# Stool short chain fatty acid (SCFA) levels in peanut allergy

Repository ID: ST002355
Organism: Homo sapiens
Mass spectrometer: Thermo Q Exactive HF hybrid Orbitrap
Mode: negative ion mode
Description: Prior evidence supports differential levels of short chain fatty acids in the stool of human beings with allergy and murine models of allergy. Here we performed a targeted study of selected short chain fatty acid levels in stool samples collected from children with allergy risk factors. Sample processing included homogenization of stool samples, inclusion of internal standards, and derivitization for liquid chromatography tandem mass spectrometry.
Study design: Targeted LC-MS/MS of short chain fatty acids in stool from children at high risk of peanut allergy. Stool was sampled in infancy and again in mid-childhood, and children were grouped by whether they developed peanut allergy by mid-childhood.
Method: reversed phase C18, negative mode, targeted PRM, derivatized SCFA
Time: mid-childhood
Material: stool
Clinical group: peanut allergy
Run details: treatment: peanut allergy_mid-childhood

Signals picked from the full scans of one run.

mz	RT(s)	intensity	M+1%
340.009	572	6.5e4	-
329.155	572	5.8e4	-
331.020	572	5.4e4	-
240.060	572	9.2e4	-
272.081	572	5.8e4	-
308.114	572	4.5e4	-
481.141	572	4.3e4	-
236.105	572	7.5e5	11
239.191	573	3.3e5	-
239.048	573	1.3e5	-
239.187	573	2.5e5	-
289.012	573	4.7e4	-
232.986	574	4.2e4	-
256.073	574	7.9e4	16
232.764	574	4.5e4	-
250.927	578	1.0e5	7
171.831	578	4.9e4	-
279.008	581	1.3e5	-
318.093	581	3.6e4	-
171.831	582	4.9e4	-
171.831	583	4.4e4	-
171.831	585	4.3e4	-
192.041	585	7.1e4	-
274.997	586	3.5e4	-
222.052	587	4.9e4	-
171.831	587	5.0e4	-
248.997	589	3.9e4	-
171.980	589	4.1e5	6
246.981	592	1.4e5	-
270.089	592	1.7e5	15
171.831	594	4.9e4	-
171.831	597	4.4e4	-
229.145	598	4.6e4	-
171.831	601	4.3e4	-
190.948	602	5.5e4	-
171.831	603	4.0e4	-
210.096	603	5.3e4	-
217.928	604	4.5e4	-
340.824	604	6.9e4	-
215.930	604	4.5e4	-
